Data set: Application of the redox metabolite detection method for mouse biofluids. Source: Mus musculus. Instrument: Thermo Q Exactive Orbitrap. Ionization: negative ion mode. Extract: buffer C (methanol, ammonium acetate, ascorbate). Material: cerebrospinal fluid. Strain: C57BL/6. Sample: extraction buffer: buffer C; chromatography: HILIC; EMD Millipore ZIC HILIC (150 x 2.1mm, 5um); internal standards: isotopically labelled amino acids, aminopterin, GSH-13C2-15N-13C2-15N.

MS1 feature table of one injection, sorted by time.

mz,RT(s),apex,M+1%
617.778,1206,2.3e4,-
575.789,1206,2.1e4,-
198.990,1206,2.1e4,-
637.774,1206,2.0e4,-
418.841,1206,1.9e4,-
151.076,1206,1.7e4,-
774.731,1206,1.7e4,-
531.806,1207,1.7e4,-
562.800,1207,7.8e4,-
93.019,1207,3.3e4,-
183.103,1207,2.8e4,-
564.794,1207,2.5e4,-
86.025,1207,2.3e4,-
681.755,1207,2.3e4,-
165.997,1207,2.2e4,-
447.850,1207,1.9e4,-
406.881,1207,1.8e4,-
594.791,1207,1.7e4,-
456.835,1209,1.4e5,6
734.738,1209,6.0e4,-
372.861,1209,4.0e4,-
434.843,1209,3.4e4,-
668.765,1209,3.0e4,-
500.814,1209,2.7e4,-
405.846,1209,2.5e4,-
356.885,1209,2.5e4,-
113.036,1209,2.0e4,-
155.071,1209,2.0e4,-
584.790,1209,1.8e4,-
962.643,1209,1.8e4,-
378.876,1209,1.7e4,-
522.806,1210,9.8e4,-
644.746,1210,5.0e4,-
383.856,1210,4.3e4,-
856.678,1210,3.8e4,-
425.843,1210,3.5e4,-
105.056,1210,2.4e4,-
356.375,1210,2.0e4,-
371.847,1210,2.0e4,-
494.831,1210,2.0e4,-
300.917,1210,1.9e4,-
474.804,1210,1.8e4,-
689.743,1210,1.7e4,-
534.822,1210,1.7e4,-
140.966,1210,1.7e4,-
246.904,1212,3.0e4,-
538.780,1212,4.7e4,-
363.860,1212,3.3e4,-
578.774,1212,3.3e4,-
388.868,1212,2.8e4,-
684.741,1212,2.3e4,-
157.051,1212,2.3e4,-
656.755,1212,2.2e4,-
340.909,1212,1.9e4,-
111.045,1212,1.7e4,-
152.989,1212,1.7e4,-
472.809,1213,6.4e4,-
332.063,1213,3.9e4,-
424.829,1213,2.9e4,-
125.061,1213,2.0e4,-
488.828,1213,1.9e4,-
660.720,1213,1.8e4,-
239.140,1213,1.8e4,-
236.174,1213,1.7e4,-
422.856,1213,1.7e4,-
368.842,1215,2.2e4,-
434.815,1215,2.0e4,-
328.888,1215,2.0e4,-
284.898,1215,1.8e4,-
413.833,1215,1.7e4,-
105.936,1215,1.7e4,-
432.816,1216,1.1e5,-
488.782,1217,3.7e4,-
133.066,1217,2.0e4,-
638.730,1217,1.9e4,-
111.028,1217,1.7e4,-
366.844,1218,1.2e5,-
222.924,1218,3.6e4,-
410.825,1218,2.9e4,-
450.817,1218,2.4e4,-
312.876,1218,2.1e4,-
594.747,1218,2.1e4,-
516.788,1218,1.9e4,-
288.896,1218,1.7e4,-
178.934,1220,7.1e4,-
322.896,1220,3.1e4,-
93.019,1220,2.4e4,-
404.841,1220,2.0e4,-
143.035,1220,1.8e4,-
142.051,1221,1.7e4,-
166.023,1221,1.7e4,-
554.755,1223,2.9e4,-
213.999,1223,1.8e4,-
440.803,1223,1.8e4,-
128.997,1223,1.7e4,-
328.850,1224,2.9e4,-
466.791,1224,2.1e4,-
94.030,1224,1.9e4,-
169.098,1224,1.8e4,-
227.129,1224,1.7e4,-
